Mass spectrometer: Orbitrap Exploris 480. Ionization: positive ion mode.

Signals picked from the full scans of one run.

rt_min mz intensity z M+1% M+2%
2.45 1047.880 8.9e4 - - -
2.46 1020.213 8.8e4 - - -
2.46 1011.540 8.6e4 3 160 -
2.46 1038.570 8.0e4 - - -
2.47 1039.761 1.1e5 - - -
2.47 1010.702 1.1e5 1 101 -
2.47 1016.955 1.1e5 1 58 -
2.47 1026.705 1.1e5 - - -
2.47 1026.789 1.0e5 - - -
2.48 1004.795 1.4e5 - - -
2.48 1025.716 9.7e4 - - -
2.48 1004.952 9.3e4 - - -
2.48 1015.853 8.7e4 - - -
2.48 1032.368 8.5e4 - - -
2.48 1034.850 8.0e4 - - -
2.50 1046.419 1.8e5 - - -
2.50 1016.231 9.1e4 - - -
2.50 1009.474 7.9e4 - - -
2.51 1010.917 1.7e5 - - -
2.51 1004.571 1.2e5 - - -
2.51 1022.913 1.2e5 - - -
2.51 1014.254 1.1e5 - - -
2.51 1018.843 1.1e5 - - -
2.51 1025.938 1.0e5 1 47 -
2.51 1021.423 9.4e4 - - -
2.51 1015.535 8.1e4 1 82 -
2.52 1032.603 1.0e5 - - -
2.52 1007.802 8.9e4 - - -
2.56 1074.352 1.5e5 - - -
2.56 1059.390 1.4e5 - - -
2.56 1060.855 1.2e5 - - -
2.57 1058.713 1.3e5 - - -
2.57 1080.796 1.2e5 - - -
2.57 1056.217 9.0e4 - - -
2.58 1072.466 1.2e5 - - -
2.58 1086.626 8.9e4 - - -
2.59 1051.957 1.0e5 - - -
2.59 1077.900 9.8e4 - - -
2.59 1055.594 8.2e4 - - -
2.59 1090.310 7.9e4 - - -
2.60 1075.454 3.6e5 1 30 -
2.60 1073.878 9.1e4 - - -
2.60 1099.376 8.0e4 - - -
2.61 1087.661 1.9e5 - - -
2.61 1054.758 1.3e5 - - -
2.61 1070.692 1.0e5 - - -
2.64 1059.716 2.0e5 - - -
2.64 1097.631 9.9e4 - - -
2.64 1091.848 9.4e4 1 77 -
2.64 1090.904 8.6e4 1 94 -
2.65 1097.722 3.3e5 - - -
2.65 1056.741 2.3e5 - - -
2.65 1061.869 1.9e5 1 65 -
2.65 1056.385 1.8e5 - - -
2.65 1052.371 1.2e5 1 77 -
2.66 1050.945 9.2e4 - - -
2.66 1064.803 9.1e4 - - -
2.66 1078.369 8.2e4 - - -
2.67 1086.804 1.5e5 - - -
2.67 1051.615 9.1e4 - - -
2.67 1070.511 8.1e4 - - -
2.69 1055.370 8.3e4 - - -
2.72 1103.930 2.2e5 - - -
2.72 1100.910 1.3e5 - - -
2.72 1119.582 1.1e5 - - -
2.72 1114.838 1.0e5 - - -
2.73 1128.313 2.2e5 - - -
2.73 1131.318 1.8e5 - - -
2.73 1120.715 1.6e5 - - -
2.73 1141.752 1.3e5 - - -
2.73 1148.923 1.1e5 - - -
2.73 1115.607 8.1e4 - - -
2.73 1110.324 8.0e4 - - -
2.75 1103.611 3.5e5 - - -
2.75 1101.595 3.3e5 - - -
2.75 1129.587 3.1e5 1 21 -
2.75 1136.644 1.6e5 - - -
2.75 1145.986 1.4e5 - - -
2.75 1132.976 1.1e5 - - -
2.75 1115.716 1.1e5 - - -
2.75 1100.746 1.0e5 - - -
2.75 1133.963 9.7e4 - - -
2.75 1118.582 9.7e4 - - -
2.75 1127.933 9.0e4 - - -
2.75 1108.493 7.9e4 - - -
2.75 1143.279 7.9e4 1 107 -
2.75 1106.937 7.8e4 1 102 -
2.76 1102.374 2.9e5 - - -
2.76 1102.732 1.5e5 - - -
2.76 1107.882 1.2e5 1 104 -
2.76 1135.767 1.1e5 - - -
2.76 1144.798 7.9e4 - - -
2.77 1142.741 2.2e5 - - -
2.77 1117.720 1.8e5 - - -
2.77 1101.914 1.6e5 - - -
2.77 1136.778 1.3e5 1 71 -
2.77 1139.920 9.5e4 - - -
2.77 1109.313 9.4e4 - - -
2.77 1112.884 7.9e4 1 91 -
2.78 1100.623 2.9e5 - - -
